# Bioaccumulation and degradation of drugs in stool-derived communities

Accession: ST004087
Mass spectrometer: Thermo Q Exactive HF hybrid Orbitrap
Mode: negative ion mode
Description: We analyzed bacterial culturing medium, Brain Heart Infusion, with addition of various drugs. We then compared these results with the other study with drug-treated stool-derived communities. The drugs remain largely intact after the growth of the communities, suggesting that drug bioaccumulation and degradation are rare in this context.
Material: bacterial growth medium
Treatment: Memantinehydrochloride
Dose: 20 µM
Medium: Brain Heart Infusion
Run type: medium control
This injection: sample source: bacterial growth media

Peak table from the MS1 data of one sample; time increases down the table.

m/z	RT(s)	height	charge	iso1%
349.903	43	1.4e5	-	-
193.090	44	1.5e6	1	6
187.042	44	1.4e6	-	-
188.949	44	1.1e6	-	-
375.189	44	8.3e5	1	17
128.017	44	7.5e5	-	-
157.011	44	4.4e5	-	-
292.115	44	3.8e5	-	-
186.045	44	3.6e5	-	-
405.200	44	3.3e5	-	-
290.009	44	2.4e5	-	-
352.119	44	2.0e5	-	-
232.975	44	1.8e5	-	-
100.076	44	1.7e5	-	-
417.199	44	1.6e5	-	-
197.093	44	1.6e5	-	-
354.131	44	1.3e5	-	-
87.008	44	6.1e5	-	-
320.074	44	2.9e5	-	-
144.959	44	2.4e5	-	-
280.130	44	2.4e5	-	-
306.095	44	1.9e5	-	-
254.013	44	1.8e5	-	-
255.062	44	1.8e5	-	-
362.993	44	1.5e5	-	-
360.142	44	1.4e5	-	-
368.219	44	1.4e5	-	-
305.216	44	1.4e5	-	-
299.088	44	1.3e5	-	-
218.013	44	9.7e5	-	-
209.066	44	5.0e5	-	-
216.056	44	4.8e5	-	-
184.097	44	4.3e5	-	-
190.017	44	2.5e5	-	-
157.008	44	1.7e5	-	-
253.119	44	1.5e5	-	-
221.012	44	1.4e5	-	-
250.072	45	8.4e5	-	-
144.991	45	5.9e5	-	-
125.035	45	5.4e5	-	-
527.252	45	5.2e5	1	37
175.097	45	4.9e5	-	-
268.060	45	3.3e5	-	-
332.125	45	2.9e5	-	-
286.120	45	2.8e5	-	-
112.040	45	2.3e5	-	-
170.045	45	2.1e5	-	-
227.140	45	1.8e5	-	-
233.028	45	1.7e5	-	-
242.093	45	1.4e5	-	-
390.172	45	1.4e5	-	-
289.121	45	1.4e5	-	-
94.994	45	1.1e6	-	-
290.034	45	5.3e5	-	-
155.011	45	3.8e5	-	-
208.061	45	3.7e5	-	-
246.078	45	3.4e5	-	-
147.026	45	3.2e5	-	-
249.098	45	2.7e5	-	-
228.016	45	2.7e5	-	-
342.173	45	2.6e5	-	-
291.200	45	2.4e5	-	-
385.189	45	1.8e5	-	-
145.031	45	1.8e5	-	-
152.071	45	1.6e5	-	-
315.156	45	1.5e5	-	-
335.127	45	1.4e5	-	-
335.974	45	1.3e5	-	-
246.067	46	6.6e5	-	-
71.013	46	5.5e5	-	-
303.125	46	3.8e5	-	-
152.035	46	2.9e5	-	-
386.198	46	2.0e5	-	-
91.054	46	1.9e5	-	-
348.170	46	1.8e5	-	-
250.109	46	8.9e5	1	18
245.093	46	5.5e5	1	20
289.141	46	1.9e5	-	-
87.044	47	8.7e5	-	-
84.950	47	7.8e5	-	-
243.099	47	4.4e5	-	-
216.930	47	3.8e5	-	-
277.184	47	2.8e5	-	-
230.960	47	2.4e5	-	-
112.964	47	2.1e5	-	-
345.135	47	1.8e5	-	-
229.009	47	1.8e5	-	-
317.078	47	1.4e5	-	-
174.077	47	1.5e6	-	-
253.002	47	1.3e6	1	8
411.103	47	4.7e5	-	-
237.041	47	2.8e5	-	-
162.839	47	2.4e5	-	-
173.056	47	2.2e5	-	-
429.184	47	1.8e5	-	-
201.088	47	5.9e5	-	-
138.055	47	3.7e5	-	-
317.125	47	3.3e5	-	-
184.080	47	3.3e5	-	-
496.283	47	3.1e5	-	-
